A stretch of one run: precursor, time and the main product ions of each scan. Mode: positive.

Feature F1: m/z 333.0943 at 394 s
over 20%: 63.020	123.016	125.097	153.129	181.058	190.098	196.104	200.859	204.075	217.090	218.102	223.132	240.089	240.265	289.099	304.109	305.124	316.114	317.116	318.114	331.121	331.225

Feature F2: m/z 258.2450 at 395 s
over 20%: 103.075	106.939	123.080	130.981	133.055	151.111	158.066	171.034	173.059	178.989	179.047	183.034	199.030	213.140	229.081	236.085	237.092	237.144	237.948	239.094	241.071	256.297

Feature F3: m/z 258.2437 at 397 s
over 20%: 71.091	98.975	105.071	123.080	124.012	130.085	137.056	149.131	181.133	185.070	190.165	200.941	214.123	215.035	230.994	236.094	239.947	247.853	251.050	254.994	256.269	256.317

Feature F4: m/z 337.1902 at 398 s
over 20%: 207.099	235.132 | up to 20%: 135.120	149.095	155.105	168.138	177.123	181.086	193.079	193.169	195.133	208.103	217.126	234.116	245.995	259.288	262.067	297.265	317.212	319.225	335.196	335.221

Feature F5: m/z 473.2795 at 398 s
over 20%: 145.083	179.041	187.078	199.097	207.062	217.115	217.194	229.086	259.096	300.910	313.204	329.130	341.188	345.196	369.149	381.139	385.155	387.874	413.225	414.180	435.183	471.322

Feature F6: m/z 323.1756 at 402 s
over 20%: 208.145	221.116	249.148	250.153 | up to 20%: 116.925	120.055	121.062	134.976	143.109	149.093	162.975	165.093	180.114	209.151	223.130	252.209	278.219	283.157	305.207	305.268	321.206	321.240

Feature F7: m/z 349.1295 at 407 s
over 20%: 147.029	184.969	189.122	198.090	203.113	206.141	210.900	218.130	221.112	235.130	243.101	245.110	247.061	259.144	260.186	261.155	264.871	275.224	302.178	321.254	329.206	335.778

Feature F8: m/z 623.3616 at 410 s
over 20%: 221.116	323.220 | up to 20%: 114.874	121.060	151.071	212.177	220.115	220.944	222.118	223.109	251.129	253.069	305.210	321.181	324.228	341.215	349.216	407.170	426.182	443.778	512.088	621.404

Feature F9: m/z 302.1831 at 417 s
over 20%: 93.069	111.116	138.104	155.109	179.098	182.991	187.134	220.938	223.201	226.984	239.156	247.872	251.201	261.148	264.251	270.128	270.730	282.257	283.091	283.279	289.116	300.273

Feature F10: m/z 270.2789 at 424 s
over 20%: 123.080	128.948	145.097	151.101	155.147	156.098	172.936	177.130	184.206	197.995	202.852	204.058	208.224	209.092	218.084	218.140	220.994	223.206	229.093	239.220	242.032	268.265

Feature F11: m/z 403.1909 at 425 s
over 20%: 122.056	123.080	125.040	144.978	167.065	203.099	206.005	227.145	260.200	273.076	287.099	288.169	303.138	321.262	323.228	325.229	333.240	367.977	371.225	400.315	401.235	401.331

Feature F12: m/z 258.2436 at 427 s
over 20%: 109.105	123.014	129.082	149.044	151.153	159.083	180.071	185.238	189.169	190.980	201.127	207.186	208.106	216.099	217.195	231.073	240.278	241.074	252.721	256.139	256.262

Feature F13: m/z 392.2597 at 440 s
over 20%: 107.967	221.176	222.179	236.163	250.180	253.175	276.189	350.271	374.303	375.308 | up to 20%: 96.094	106.022	107.088	140.141	143.109	164.105	180.141	192.143	210.089	307.981	361.267	365.177

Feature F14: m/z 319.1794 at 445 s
over 20%: 97.964	105.069	108.093	155.098	162.077	180.949	188.025	193.162	196.030	197.135	208.935	210.924	215.136	226.963	232.170	255.090	267.219	269.018	275.163	286.093	303.229	317.210

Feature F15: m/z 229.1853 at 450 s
over 20%: 89.059	101.063	103.074	107.084	111.082	113.058	115.109	117.090	126.101	131.109	135.114	153.126	157.134	159.137	173.156	185.135	186.111	187.174	190.115	191.180	195.111	211.208

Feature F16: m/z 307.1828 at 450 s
over 20%: 115.005	179.148	181.125	203.180	209.156	226.082	230.257	257.194	257.293	259.244	266.199	267.160	275.207	285.173	303.181	304.199	305.161	305.209	305.248 | up to 20%: 160.059	199.145	277.217

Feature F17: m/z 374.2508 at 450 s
over 20%: 105.954	144.981	181.098	190.013	191.010	205.081	232.054	247.080	257.140	273.182	274.179	290.135	304.182	305.215	307.221	310.226	329.164	343.240	353.248	354.165	356.272	372.166

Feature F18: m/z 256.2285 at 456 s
over 20%: 64.912	95.009	151.111	155.011	156.815	178.212	184.118	185.986	188.978	195.912	201.158	232.030	237.178	237.200	241.958

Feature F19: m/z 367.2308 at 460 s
over 20%: 115.054	143.991	145.118	151.004	159.008	164.117	195.116	196.068	197.064	207.952	213.053	221.942	255.089	255.172	263.187	301.222	306.056	312.059	319.157	328.230	342.153	343.240

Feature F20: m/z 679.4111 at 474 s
over 20%: 177.126	351.251	352.249 | up to 20%: 152.089	168.031	195.111	200.983	235.123	249.144	251.157	296.293	313.096	333.240	349.251	351.145	353.254	354.243	469.145	515.317	531.337	622.878	677.459

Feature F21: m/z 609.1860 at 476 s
over 20%: 253.022	291.157	302.107	333.236	426.343	434.451	475.207	475.237	476.214	503.251	503.739	515.243	518.224	531.246	532.232	533.256	548.259	550.252	559.236	560.241	591.259	594.243

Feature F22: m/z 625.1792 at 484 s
over 20%: 220.935	226.949	242.925	424.892	443.175	451.211	466.236	475.238	492.202	493.239	493.273	494.256	503.253	504.235	509.210	521.255	522.271	537.246	538.257	548.248	565.242	566.247

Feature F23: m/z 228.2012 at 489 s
over 20%: 90.977	100.961	109.117	110.103	123.116	142.961	143.967	145.927	158.201	158.978	163.936	165.794	172.175	184.991	185.075	186.955	193.161	195.141	203.945	204.970	210.225	226.160

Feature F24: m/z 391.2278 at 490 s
over 20%: 293.210	294.215 | up to 20%: 118.068	149.092	153.166	177.123	275.198	275.779	288.930	291.155	293.256	295.211	309.184	313.114	333.227	347.293	351.048	361.191	362.198	373.683	375.794	388.110

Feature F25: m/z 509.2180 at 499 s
over 20%: 140.068	148.093	158.966	193.023	235.139	255.156	257.258	259.084	278.181	303.128	303.277	308.186	313.213	359.873	364.326	373.834	374.245	397.174	401.268	439.147	506.583	507.398

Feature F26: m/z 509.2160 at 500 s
over 20%: 138.095	181.018	181.114	184.843	196.057	197.017	220.932	221.074	241.062	247.105	263.129	304.894	337.864	393.220	395.208	407.856	408.290	416.128	425.890	435.318	439.151	443.213

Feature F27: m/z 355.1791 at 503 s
over 20%: 124.884	129.077	137.128	141.092	158.860	169.072	181.117	190.118	199.165	220.936	248.901	290.186	314.213	318.138	319.165	326.228	331.305	335.291	337.303	340.327	343.402	353.375

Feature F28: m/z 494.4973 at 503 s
over 20%: 151.040	207.094	213.228	220.929	242.281	243.944	245.135	270.315	288.916	292.078	337.864	361.195	365.265	385.180	405.067	421.883	424.918	443.380	452.283	479.342	492.104	492.802

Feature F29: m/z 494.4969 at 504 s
over 20%: 135.057	138.059	147.080	180.069	183.029	207.097	226.949	246.205	264.063	284.100	288.925	331.185	333.245	351.115	363.217	393.267	399.066	423.847	425.324	443.120	492.197	492.563

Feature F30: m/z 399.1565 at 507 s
over 20%: 156.138	220.108	224.076	256.133	261.184	261.888	281.210	283.155	301.129	307.855	313.798	325.180	350.657	365.033	365.067	366.235	369.170	370.724	371.168	382.327	391.022	396.866

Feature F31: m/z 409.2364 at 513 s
over 20%: 149.095	179.106	207.099	247.202	248.208	309.203	310.206 | up to 20%: 162.972	166.095	177.143	193.076	208.104	209.104	234.833	265.238	291.194	292.199	311.207	325.172	325.212	350.125	372.166

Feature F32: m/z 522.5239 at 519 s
over 20%: 122.122	140.986	159.144	173.009	184.910	191.183	199.094	246.202	270.323	271.317	275.155	290.149	302.210	315.114	315.198	331.218	341.079	423.794	451.204	481.033	499.201	520.591

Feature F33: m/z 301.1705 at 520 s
over 20%: 109.103	257.247	258.251	275.256	288.994 | up to 20%: 89.057	95.085	117.090	123.125	125.133	138.132	151.148	184.913	192.178	196.182	239.240	240.242	257.951	267.160	282.121	282.803	299.204

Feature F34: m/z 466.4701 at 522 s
over 20%: 214.152	226.121	242.290	244.090	251.018	253.138	265.180	270.311	281.139	293.208	295.150	323.169	330.909	353.240	359.223	387.143	437.192	443.175

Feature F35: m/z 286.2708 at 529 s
over 20%: 284.295 | up to 20%: 109.103	114.140	116.117	118.148	127.151	130.920	146.181	149.131	150.928	155.802	155.971	169.061	173.013	178.159	220.929	234.199	236.994	264.143	266.867	268.299	269.154

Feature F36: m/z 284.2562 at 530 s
over 20%: 111.082	111.111	144.136	149.129	164.043	172.172	172.967	184.201	216.939	218.075	222.075	227.103	242.165	244.232	245.867	248.279	251.208	261.073	268.300	278.223	279.147	282.299

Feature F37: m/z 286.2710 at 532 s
over 20%: 284.295 | up to 20%: 95.082	116.104	129.057	130.124	154.088	157.993	171.982	181.020	220.931	223.230	235.205	238.208	250.123	251.163	252.009	268.305	277.049

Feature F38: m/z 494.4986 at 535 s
over 20%: 135.050	226.950	235.105	239.116	242.287	270.331	288.924	314.129	349.209	357.146	359.680	363.919	376.319	385.254	396.272	410.258	419.981	425.886	451.328	455.309	477.544	492.553

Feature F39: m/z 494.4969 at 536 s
over 20%: 158.963	165.197	203.916	220.929	221.127	235.150	270.321	288.923	289.935	301.000	352.182	362.929	374.842	379.205	410.246	423.184	423.511	455.313	461.286	476.123	476.735	479.411

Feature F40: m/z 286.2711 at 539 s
over 20%: 182.139	284.294 | up to 20%: 107.081	125.129	125.151	151.148	154.009	209.193	215.164	217.251	220.885	220.934	224.073	242.900	246.152	249.882	252.202	255.894	256.152	263.010	268.300	284.185

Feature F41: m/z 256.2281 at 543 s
over 20%: 111.116	123.118	141.165	153.952	163.145	165.144	189.167	194.120	195.136	196.141	200.870	202.156	207.172	211.198	220.147	233.107	236.241	238.255	250.940

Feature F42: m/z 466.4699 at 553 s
over 20%: 135.052	137.056	139.069	171.062	178.095	181.085	193.128	197.086	199.091	207.097	221.012	231.167	231.963	242.286	251.136	257.082	324.042	354.243	385.246	394.886	428.217	463.278

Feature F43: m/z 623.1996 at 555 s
over 20%: 226.949	545.255	546.257	573.247	605.275 | up to 20%: 135.979	407.227	416.878	485.224	486.201	489.309	513.223	518.224	521.334	535.277	536.274	547.263	563.267	574.248	606.278	618.090	621.432

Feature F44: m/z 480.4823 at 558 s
over 20%: 153.052	184.891	185.135	221.098	222.120	235.016	238.252	382.439	435.280	439.320	440.326	457.179	477.261	478.527

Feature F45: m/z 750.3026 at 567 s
over 20%: 709.382	710.385	711.380	712.380 | up to 20%: 135.055	158.980	226.945	369.249	388.334	419.381	430.923	435.309	474.929	508.582	650.574	653.308	688.353	693.354	707.308	713.169	713.397	746.848

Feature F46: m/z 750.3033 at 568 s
over 20%: 709.376	710.384	711.383	712.385 | up to 20%: 146.998	226.950	260.974	288.919	363.911	382.308	414.298	491.852	653.317	655.303	683.376	693.353	696.351	702.885	709.502	710.273	713.375	746.854

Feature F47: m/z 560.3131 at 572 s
over 20%: 165.082	191.181	198.107	222.912	226.954	234.056	249.095	344.099	356.914	358.240	362.887	385.172	388.248	424.896	425.894	489.058	523.340	524.866	536.703	558.288	558.340	558.555

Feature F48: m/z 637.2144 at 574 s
over 20%: 158.966	226.952	362.924	545.254	559.265	560.268	587.277 | up to 20%: 242.125	252.894	303.155	422.228	459.214	493.287	503.252	518.227	546.264	569.833	573.246	588.285	589.273	620.287	635.406

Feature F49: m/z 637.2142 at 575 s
over 20%: 362.929	430.916	473.233	545.253	546.257	559.268	560.268	587.266	588.270	619.292	620.295 | up to 20%: 226.953	449.257	459.223	476.216	485.231	486.229	500.214	522.296	532.258	573.251	574.256

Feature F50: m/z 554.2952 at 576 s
over 20%: 201.050	220.938	221.142	254.149	270.288	282.900	311.296	337.863	418.941	421.903	481.299	487.817	508.087	515.448	528.999	540.799	543.380	543.876	551.345	551.629	551.837	552.561

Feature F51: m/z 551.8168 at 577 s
over 20%: 97.101	133.082	146.090	184.215	212.110	212.902	222.137	226.958	272.202	298.183	336.924	380.441	402.332	417.240	424.306	508.540	541.420	543.375	548.527	549.324	549.394	549.578

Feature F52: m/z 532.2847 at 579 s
over 20%: 226.953	395.228	521.358	529.389	530.530 | up to 20%: 117.099	154.051	158.963	197.179	220.936	235.127	237.154	257.153	277.286	329.247	331.852	342.349	358.278	367.905	483.232	508.435	521.862

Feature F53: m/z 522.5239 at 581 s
over 20%: 123.010	153.055	168.067	207.101	232.124	242.922	255.163	266.153	270.321	305.130	320.853	329.239	384.427	396.245	409.227	456.841	480.969	507.483	517.489	518.834	519.863	520.584

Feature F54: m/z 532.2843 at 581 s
over 20%: 329.245	465.220	521.371	530.370	530.530 | up to 20%: 158.963	232.182	253.145	276.157	311.128	333.166	333.275	380.283	395.227	405.372	444.831	472.202	522.366	529.333	529.386	529.825	530.443

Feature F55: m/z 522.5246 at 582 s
over 20%: 158.970	184.888	227.088	266.142	267.164	270.317	271.318	291.193	309.168	315.905	320.215	385.191	388.855	422.120	469.364	472.240	481.242	482.990	502.139	519.281	520.266	520.582

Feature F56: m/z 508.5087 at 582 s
over 20%: 156.949	166.088	221.109	252.135	254.149	270.312	276.159	278.160	285.297	321.218	335.143	373.225	414.772	415.230	442.056	451.486	463.318	465.260	499.861	503.089	505.315	506.344

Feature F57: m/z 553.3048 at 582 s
over 20%: 131.168	148.934	173.166	191.035	216.919	270.268	300.914	306.219	335.184	351.212	387.138	470.127	482.854	518.339	519.349	543.909	550.379	550.626	551.257	551.324	551.393	551.592

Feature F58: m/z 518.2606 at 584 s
over 20%: 174.936	199.142	222.179	235.127	242.925	243.952	246.861	253.867	261.157	263.125	271.136	385.351	398.223	405.211	450.840	452.282	460.939	479.306	482.295	515.356	515.425	516.503

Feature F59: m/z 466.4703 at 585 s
over 20%: 143.006	146.097	181.050	193.123	226.944	242.281	243.285	255.121	265.147	275.168	280.839	315.728	329.239	334.292	350.817	385.234	397.241	400.243	422.292	462.919	463.297	463.781

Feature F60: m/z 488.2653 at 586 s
over 20%: 133.087	177.119	214.985	226.953	233.113	239.155	262.167	277.178	351.748	365.149	402.319	411.285	435.341	449.357	455.890	466.896	485.391	485.424	485.867	486.347	486.380	486.502

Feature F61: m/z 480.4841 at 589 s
over 20%: 123.120	144.978	146.884	166.052	177.122	205.088	226.952	228.262	234.156	256.305	269.163	277.069	319.221	329.239	363.288	415.197	417.231	438.256	441.335	442.294	459.824	478.761

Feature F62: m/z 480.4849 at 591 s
over 20%: 164.119	184.889	189.081	194.033	226.108	257.311	265.131	309.136	320.858	341.052	353.142	364.742	379.160	391.252	413.285	415.485	425.958	433.735	441.300	459.260	478.351	478.533

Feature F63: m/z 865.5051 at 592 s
over 20%: 226.952	252.884	279.180	294.940	362.299	408.952	414.796	415.116	420.350	442.306	447.894	456.843	498.901	550.345	566.895	594.811	609.077	613.461	630.348	648.529	755.280	838.942

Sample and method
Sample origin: Cyanobacteria
Acquired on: maXis
Preparation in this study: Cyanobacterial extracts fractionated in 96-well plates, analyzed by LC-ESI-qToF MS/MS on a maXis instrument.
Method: LC-ESI-qToF MS/MS, maXis
Project: Cyanobacteria
Accession: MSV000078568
